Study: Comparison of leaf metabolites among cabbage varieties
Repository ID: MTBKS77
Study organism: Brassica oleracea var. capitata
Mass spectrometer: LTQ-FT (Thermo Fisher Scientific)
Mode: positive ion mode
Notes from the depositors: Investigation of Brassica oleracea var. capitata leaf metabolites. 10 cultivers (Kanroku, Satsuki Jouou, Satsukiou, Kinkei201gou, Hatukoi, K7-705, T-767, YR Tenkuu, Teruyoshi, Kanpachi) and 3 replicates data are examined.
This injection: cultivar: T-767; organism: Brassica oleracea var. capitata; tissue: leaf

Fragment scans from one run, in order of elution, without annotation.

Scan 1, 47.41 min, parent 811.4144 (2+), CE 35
665.8474 (4), 666.5043 (10), 680.0836 (47), 681.0302 (11), 722.3965 (5), 723.0227 (9), 728.0114 (4), 736.6548 (100), 737.5135 (20), 788.1331 (16), 789.0649 (6), 793.3522 (6), 794.1480 (5), 801.7267 (5), 994.3992 (3), 1065.5464 (5), 1066.6061 (5), 1164.5647 (15), 1165.5830 (11), 1221.5121 (4), 1222.5991 (5), 1223.6282 (3)

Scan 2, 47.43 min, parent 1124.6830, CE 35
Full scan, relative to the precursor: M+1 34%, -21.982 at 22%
994.6151 (4), 995.6259 (7), 1038.6343 (4), 1065.6246 (47), 1066.6128 (100), 1096.6658 (4), 1105.7400 (11), 1106.6692 (25)

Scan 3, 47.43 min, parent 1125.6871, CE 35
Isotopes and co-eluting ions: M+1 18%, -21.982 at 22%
995.6042 (7), 996.5190 (9), 1039.6808 (4), 1066.5568 (82), 1067.5907 (100), 1096.6711 (4), 1097.7714 (3), 1106.7177 (18), 1107.6656 (25)

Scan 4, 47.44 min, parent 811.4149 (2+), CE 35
666.1174 (12), 666.9381 (3), 680.0746 (38), 680.9836 (8), 722.7298 (11), 728.1816 (4), 736.6143 (100), 737.4992 (20), 788.3286 (17), 793.5162 (7), 801.6761 (5), 994.4004 (3), 995.4858 (3), 1065.4659 (6), 1066.4938 (5), 1164.5608 (12), 1165.5228 (13), 1166.5378 (3), 1221.4905 (4), 1222.6431 (4)

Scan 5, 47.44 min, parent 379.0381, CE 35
309.9946 (33), 311.0305 (100)

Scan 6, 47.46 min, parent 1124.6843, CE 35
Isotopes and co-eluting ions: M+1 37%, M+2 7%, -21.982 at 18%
994.5363 (8), 995.5820 (8), 1037.6619 (4), 1038.6786 (5), 1065.6360 (92), 1066.6074 (100), 1095.6716 (4), 1096.6860 (3), 1105.6655 (22), 1106.6438 (25)

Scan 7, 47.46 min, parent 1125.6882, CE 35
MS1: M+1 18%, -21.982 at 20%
995.6346 (7), 996.6951 (7), 1038.7168 (3), 1039.6752 (3), 1065.8137 (11), 1066.6370 (100), 1067.5927 (92), 1096.5667 (3), 1097.6528 (4), 1106.6514 (25), 1107.7004 (24)

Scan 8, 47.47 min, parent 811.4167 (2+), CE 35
666.0756 (13), 680.1227 (47), 680.9647 (10), 722.6373 (12), 727.8925 (5), 736.6072 (100), 737.4780 (23), 788.1621 (14), 793.4738 (9), 801.7253 (6), 1065.4235 (4), 1066.4709 (4), 1164.5500 (14), 1165.5547 (12), 1221.6204 (4), 1222.5182 (5)

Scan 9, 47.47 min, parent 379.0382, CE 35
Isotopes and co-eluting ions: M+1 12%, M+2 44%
310.0096 (32), 310.9779 (100)

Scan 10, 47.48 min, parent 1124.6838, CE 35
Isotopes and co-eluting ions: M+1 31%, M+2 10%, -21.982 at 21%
994.6396 (5), 995.6881 (7), 1038.7209 (3), 1065.6592 (54), 1066.6104 (100), 1096.6392 (4), 1105.6655 (11), 1106.6233 (25)

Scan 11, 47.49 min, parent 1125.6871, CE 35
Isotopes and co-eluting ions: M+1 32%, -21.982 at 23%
995.6338 (4), 996.5786 (6), 1039.7031 (4), 1065.9502 (7), 1066.6478 (60), 1067.6003 (100), 1097.6174 (4), 1106.6162 (13), 1107.6646 (25)

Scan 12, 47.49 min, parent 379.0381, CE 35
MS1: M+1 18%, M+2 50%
310.1505 (43), 311.0068 (100)
